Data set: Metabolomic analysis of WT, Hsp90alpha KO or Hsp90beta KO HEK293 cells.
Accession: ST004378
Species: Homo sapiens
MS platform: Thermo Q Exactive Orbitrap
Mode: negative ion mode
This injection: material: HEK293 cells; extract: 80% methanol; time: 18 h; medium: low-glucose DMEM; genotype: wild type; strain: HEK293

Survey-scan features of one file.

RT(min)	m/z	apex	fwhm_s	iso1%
11.89	183.103	4.7e4	22	-
11.89	128.040	4.0e4	14	-
11.89	119.039	4.0e4	10	-
11.89	169.051	3.9e4	20	-
11.89	156.001	3.3e4	11	-
11.91	382.042	2.4e5	10	-
11.91	179.014	1.4e5	51	-
11.91	643.137	1.3e5	10	-
11.91	171.041	1.1e5	18	-
11.91	593.080	1.0e5	6	-
11.91	185.057	1.0e5	28	-
11.91	253.983	7.9e4	11	-
11.91	162.023	6.1e4	13	-
11.91	113.061	5.6e4	17	-
11.91	152.047	5.5e4	37	-
11.91	150.020	5.3e4	11	-
11.91	301.026	5.2e4	11	-
11.91	604.133	4.7e4	12	-
11.91	402.019	4.4e4	8	-
11.91	265.083	4.1e4	11	-
11.93	596.090	1.4e5	7	-
11.93	654.088	1.3e5	13	-
11.93	854.184	8.1e4	6	-
11.93	146.568	8.1e4	6	-
11.93	315.051	5.5e4	10	-
11.95	171.066	1.1e5	62	-
11.95	865.136	1.0e5	12	-
11.95	307.151	8.7e4	14	-
11.95	174.102	7.8e4	6	-
11.95	157.062	6.5e4	20	-
11.95	558.066	6.0e4	13	-
11.95	118.041	5.1e4	5	-
11.95	213.150	5.1e4	25	-
11.95	679.173	5.1e4	10	-
11.95	70.235	4.6e4	8	-
11.97	349.089	2.4e5	11	-
11.97	322.046	2.3e5	22	-
11.97	313.171	1.8e5	16	-
11.97	685.194	1.1e5	12	-
11.97	393.095	9.2e4	16	-
11.97	153.019	5.7e4	30	-
11.97	448.089	5.4e4	12	-
11.97	172.143	5.4e4	14	-
11.97	316.054	5.3e4	7	-
11.97	125.123	5.2e4	5	-
11.97	473.061	4.8e4	11	-
11.97	153.056	4.4e4	19	-
11.99	318.061	1.6e5	17	-
11.99	193.015	1.1e5	8	-
11.99	948.676	1.0e5	6	-
11.99	123.020	9.3e4	34	-
11.99	166.039	6.2e4	7	-
11.99	246.005	4.9e4	7	-
11.99	144.111	4.7e4	19	-
11.99	367.066	4.7e4	5	-
12.01	175.038	3.5e5	12	-
12.01	403.054	1.7e5	11	-
12.01	259.022	1.5e5	13	-
12.01	178.054	1.4e5	13	-
12.01	596.115	1.1e5	10	-
12.01	154.051	8.8e4	41	-
12.01	72.301	5.9e4	5	-
12.01	141.092	5.7e4	31	-
12.01	163.040	5.5e4	17	-
12.01	89.924	5.1e4	8	-
12.01	167.035	5.0e4	12	-
12.01	262.025	4.9e4	14	-
12.03	501.031	1.9e5	11	-
12.03	534.064	1.6e5	10	-
12.03	539.081	1.6e5	8	-
12.03	473.146	7.1e4	29	-
12.03	503.094	6.4e4	11	-
12.03	194.988	5.5e4	19	-
12.03	139.040	5.2e4	10	-
12.03	325.782	2.8e4	7	-
12.05	327.042	2.0e5	12	-
12.05	210.042	2.0e5	13	-
12.05	443.046	1.9e5	16	-
12.05	261.109	1.4e5	12	-
12.05	151.061	1.4e5	32	-
12.05	498.077	1.1e5	8	-
12.05	210.011	7.7e4	7	-
12.05	618.161	5.7e4	10	-
12.07	171.103	2.1e5	101	-
12.07	848.112	1.9e5	10	-
12.07	258.452	9.5e4	7	-
12.07	159.103	8.9e4	11	-
12.07	284.268	8.6e4	10	-
12.07	158.046	8.3e4	11	-
12.07	508.012	7.3e4	8	-
12.07	640.073	6.8e4	5	-
12.07	102.970	6.4e4	8	-
12.07	142.015	6.3e4	18	-
12.07	182.034	5.5e4	8	-
12.07	92.721	4.5e4	5	-
12.07	307.997	4.4e4	12	-
12.07	148.040	4.1e4	16	-
12.07	108.848	3.9e4	7	-
12.07	80.963	2.9e4	5	-
12.09	613.144	2.8e5	12	24
12.09	347.049	2.7e5	6	-
12.09	642.080	1.8e5	8	-
12.09	78.956	1.3e5	18	-
12.09	344.039	1.1e5	5	-
12.09	134.025	5.8e4	28	-
12.09	157.014	5.5e4	28	-
12.09	200.174	4.3e4	13	-
12.11	730.087	3.0e5	5	-
12.11	616.113	2.9e5	11	-
12.11	260.089	1.8e5	15	-
12.11	817.124	1.3e5	7	-
12.11	616.154	1.1e5	10	-
12.11	86.025	8.6e4	6	-
12.11	383.036	6.3e4	6	-
12.13	303.537	3.4e5	12	-
12.13	735.045	1.3e5	5	-
12.13	115.015	1.1e5	44	-
12.13	329.988	8.3e4	5	-
12.13	307.550	6.8e4	6	-
12.13	424.016	6.6e4	6	-
12.13	166.051	6.6e4	10	-
12.13	149.024	5.7e4	30	-
12.13	122.033	5.1e4	12	-
12.13	208.036	4.9e4	6	-
12.13	201.113	4.7e4	11	-
12.13	178.977	4.2e4	17	-
12.15	304.038	3.1e5	10	48
12.15	168.991	2.7e5	7	-
12.15	383.113	2.4e5	11	-
12.15	529.016	2.3e5	8	-
12.15	306.547	1.9e5	11	54
12.15	525.941	9.9e4	8	-
12.15	527.008	7.8e4	5	-
12.15	87.045	6.0e4	69	-
12.15	387.972	5.8e4	6	-
12.15	572.128	5.4e4	5	-
12.15	135.051	4.8e4	7	-
12.17	272.018	3.5e5	10	-
12.17	601.939	3.0e5	8	-
12.17	277.033	2.8e5	12	-
12.17	266.968	2.6e5	7	-
12.17	621.981	2.3e5	6	-
12.17	241.060	1.8e5	10	-
12.17	367.954	1.5e5	5	-
12.17	704.060	1.3e5	6	-
12.17	219.062	1.2e5	10	-
12.17	247.040	1.1e5	8	-
12.17	268.983	9.1e4	5	-
12.17	423.012	8.9e4	6	-
12.17	139.017	7.4e4	14	-
12.19	231.027	2.3e5	12	-
12.19	329.004	1.6e5	8	-
12.19	699.922	1.5e5	8	-
12.19	274.913	1.5e5	10	-
12.19	185.082	1.3e5	49	-
12.19	271.994	1.3e5	7	-
12.19	305.069	1.3e5	10	-
12.19	481.090	1.1e5	8	-
12.19	611.149	9.8e4	17	-
12.21	119.026	2.7e5	5	-
12.21	234.029	2.0e5	16	-
12.21	227.202	1.9e5	413	-
12.21	487.110	1.7e5	10	-
12.21	300.049	1.5e5	6	-
12.21	224.023	1.5e5	11	-
12.21	123.009	1.4e5	56	-
12.21	96.009	1.2e5	54	-
12.21	93.034	9.6e4	22	-
12.21	102.028	7.8e4	36	-
12.23	398.026	2.2e5	8	-
12.23	198.918	1.9e5	56	-
12.23	257.176	1.7e5	55	-
12.23	127.040	1.6e5	375	-
12.23	213.186	1.5e5	373	-
12.23	191.056	1.2e5	16	-
12.23	653.746	9.9e4	7	-
12.25	214.996	3.6e5	12	-
12.25	99.020	1.7e5	10	-
12.25	221.066	1.6e5	6	-
12.25	110.036	1.5e5	21	-
12.25	82.521	1.2e5	12	-
12.25	176.998	1.1e5	10	-
12.25	99.762	7.1e4	15	-
12.27	527.904	1.4e5	12	-
12.27	742.342	1.4e5	19	-
12.27	575.314	1.1e5	7	-
12.27	79.966	7.7e4	11	-
12.27	978.785	7.5e4	17	-
12.27	226.012	7.2e4	17	-
12.27	180.030	6.9e4	27	-
12.27	80.963	6.2e4	16	-
12.27	142.707	4.7e4	8	-
12.27	143.877	4.5e4	15	-
12.27	75.953	3.7e4	19	-
12.29	99.009	3.0e5	63	-
12.29	73.233	2.2e5	17	-
12.29	210.963	2.2e5	16	-
12.29	246.073	2.1e5	13	-
12.29	338.988	1.9e5	18	-
12.29	142.975	1.9e5	8	-
12.29	280.036	1.6e5	19	-
12.29	537.740	1.6e5	10	-
12.29	77.884	1.5e5	8	-
12.29	332.006	1.2e5	11	-
12.29	349.986	6.9e4	18	-
12.29	616.536	5.3e4	16	-
12.29	70.155	5.2e4	16	-
12.29	153.167	5.1e4	7	-
12.29	107.247	4.8e4	19	-
12.29	771.201	4.1e4	12	-
12.29	473.146	3.8e4	12	-
12.31	154.015	2.4e5	438	-
12.31	245.007	1.4e5	10	-
12.31	653.771	1.2e5	9	-
12.31	81.558	1.1e5	10	-
12.31	124.036	1.0e5	10	-
12.31	143.829	7.0e4	13	-
12.31	248.650	5.6e4	12	-
12.31	279.077	5.6e4	8	-
12.31	267.962	4.7e4	23	-
12.31	71.470	4.1e4	11	-
12.33	292.901	2.4e5	13	-
12.33	404.053	1.9e5	58	-
12.33	73.215	1.9e5	16	-
12.33	262.093	1.6e5	12	-
12.33	202.072	1.5e5	12	-
12.33	176.949	1.3e5	12	-
12.33	490.881	1.1e5	6	-
12.33	938.305	6.0e4	11	-
12.33	104.137	4.9e4	19	-
12.33	81.559	4.8e4	21	-
12.33	155.653	4.3e4	19	-
12.33	271.994	4.3e4	11	-
12.35	195.019	2.5e5	17	-
12.35	207.051	2.5e5	211	-
12.35	880.803	2.0e5	15	-
12.35	791.334	2.0e5	11	-
12.35	126.031	1.9e5	118	-
12.35	194.923	1.7e5	12	-
12.35	96.980	1.6e5	10	-
12.35	96.961	1.6e5	13	-
12.35	81.556	1.5e5	6	-
12.35	96.981	1.4e5	8	-
12.35	78.956	1.4e5	13	-
12.35	475.989	1.2e5	13	-
12.35	345.009	1.2e5	17	-
12.35	167.046	5.7e4	9	-
12.35	192.023	4.7e4	13	-
12.35	180.060	4.4e4	18	-
12.37	130.042	3.0e5	47	-
12.37	176.942	3.0e5	22	-
12.37	291.005	2.8e5	15	-
12.37	146.028	1.2e5	9	-
12.37	101.061	1.2e5	312	-
12.39	420.021	1.7e5	13	-
12.39	144.067	1.7e5	313	-
12.39	140.977	1.1e5	14	-
12.39	155.010	8.4e4	21	-
12.39	192.014	7.6e4	9	-
12.41	193.028	3.6e5	17	-
12.41	889.315	1.3e5	5	-
12.41	168.043	1.2e5	78	-
12.41	127.004	1.1e5	312	-
12.41	83.014	1.0e5	23	-
12.41	130.060	7.5e4	11	-
12.41	187.002	7.3e4	17	-
12.43	322.044	3.2e5	16	-
12.43	782.821	3.0e5	32	-
12.43	168.030	1.0e5	23	-
12.43	327.061	1.0e5	10	-
12.43	525.940	4.9e4	17	-
12.45	334.880	1.9e5	36	-
12.45	115.076	1.8e5	413	-
12.45	112.004	1.7e5	312	-
12.45	588.860	5.9e4	15	-
12.45	142.025	3.3e4	12	-
12.47	291.027	2.1e5	308	-
12.47	840.326	1.1e5	25	-
12.47	239.129	7.4e4	9	-
12.47	225.062	7.4e4	44	-
12.47	611.149	3.3e4	10	-
12.47	154.034	3.3e4	6	-
12.49	179.035	1.0e5	314	-
12.49	138.031	7.8e4	7	-
12.49	123.020	7.8e4	305	-
12.49	161.036	7.3e4	7	-
12.49	165.067	7.1e4	10	-
12.49	147.049	5.9e4	25	-
12.49	387.092	4.7e4	9	-
12.49	177.044	2.9e4	11	-
12.52	356.999	2.6e5	22	-
12.52	212.075	1.1e5	184	-
12.52	96.995	1.0e5	14	-
12.52	638.781	4.8e4	7	-
12.54	155.002	3.7e5	23	-
12.54	169.062	8.3e4	17	-
12.54	514.824	7.7e4	25	-
12.54	415.846	7.0e4	25	-
12.54	140.994	6.7e4	177	-
12.56	193.953	1.3e5	42	-
12.56	460.997	7.3e4	17	-
12.56	284.268	7.0e4	186	-
12.56	262.032	6.1e4	17	-
12.58	289.115	1.2e5	12	-
12.58	150.002	8.3e4	312	-
12.58	162.031	7.8e4	6	-
12.58	195.021	6.6e4	21	-
12.58	269.978	5.2e4	19	-
12.58	178.051	3.9e4	21	-
12.58	176.921	3.1e4	6	-
12.60	147.021	3.7e5	6	-
12.60	408.108	1.9e5	15	-
12.60	94.972	8.3e4	306	-
12.60	154.062	6.5e4	20	-
12.60	127.076	6.0e4	7	-
12.60	141.092	4.6e4	9	-
12.60	182.021	4.5e4	276	-
12.60	239.068	4.5e4	11	-
12.62	139.004	1.5e5	216	-
12.62	172.025	1.1e5	19	-
12.62	135.945	9.6e4	29	-
12.62	171.981	7.9e4	61	-
12.62	122.033	6.5e4	27	-
12.62	436.828	6.5e4	10	-
12.62	263.036	6.3e4	16	-
12.62	130.015	6.0e4	9	-
12.62	131.045	5.8e4	10	-
12.62	163.015	5.5e4	25	-
12.62	260.026	5.0e4	10	-
12.62	142.015	4.9e4	27	-
12.64	194.901	9.9e4	27	-
12.64	198.893	6.6e4	21	-
12.64	259.036	6.0e4	7	-
12.64	264.039	5.5e4	24	-
12.64	282.073	3.8e4	6	-
12.64	108.045	3.6e4	15	-
12.66	610.805	3.3e5	36	-
12.66	197.895	2.0e5	30	-
12.66	130.060	8.4e4	13	-
12.66	103.031	5.5e4	11	-
12.66	632.787	5.3e4	9	-
12.66	190.999	4.2e4	19	-
12.66	91.031	3.7e4	19	-
12.68	339.036	1.3e5	27	-
12.68	513.823	9.0e4	30	-
12.68	150.020	6.3e4	298	-
12.68	902.784	6.0e4	29	-
12.68	231.006	4.8e4	11	-
12.68	163.040	4.4e4	37	-
12.68	254.959	4.4e4	12	-
12.68	97.029	4.3e4	10	-
12.68	199.134	3.7e4	17	-
12.68	496.863	3.5e4	11	-
12.70	391.021	2.0e5	309	-
12.70	124.004	8.6e4	301	-
12.70	185.118	8.4e4	301	-
12.70	139.017	7.5e4	307	-
12.70	153.019	6.1e4	61	-
12.70	891.790	5.4e4	8	-
12.70	512.863	4.3e4	20	-
12.70	454.976	3.9e4	19	-
12.70	94.981	3.4e4	10	-
12.72	293.046	1.2e5	16	-
12.72	392.026	9.4e4	15	39
12.72	158.046	8.5e4	308	-
12.72	95.976	6.7e4	27	-
12.72	96.945	5.8e4	18	-
12.72	428.857	5.8e4	32	-
12.72	292.043	5.6e4	13	-
12.72	167.035	4.1e4	293	-
12.72	89.007	3.5e4	20	-
12.72	202.981	2.9e4	11	-
12.74	103.004	2.9e5	15	-
12.74	296.056	2.1e5	16	-
12.74	394.033	1.3e5	15	-
12.74	178.884	1.3e5	27	-
12.74	128.010	1.2e5	316	-
12.74	155.071	9.8e4	302	-
12.74	187.098	8.9e4	302	-
12.74	534.804	8.7e4	37	-
12.74	804.803	8.5e4	24	-
12.74	291.040	8.5e4	13	-
12.74	295.053	5.0e4	6	-
12.74	389.016	5.0e4	14	38
12.74	624.807	3.9e4	8	-
12.74	159.965	3.8e4	21	-
12.74	398.886	3.8e4	22	-
12.74	177.031	3.5e4	11	-
12.76	136.040	1.3e5	312	-
12.76	294.050	1.2e5	15	-
12.76	131.091	8.3e4	312	-
12.76	149.028	7.1e4	16	-
12.76	157.014	5.5e4	18	-
12.76	152.996	4.5e4	24	-
12.79	163.025	7.4e4	19	-
12.79	99.045	5.3e4	307	-
12.79	171.041	5.2e4	239	-
12.79	148.053	5.1e4	35	-
12.79	139.999	4.9e4	29	-
12.79	251.148	3.7e4	26	-
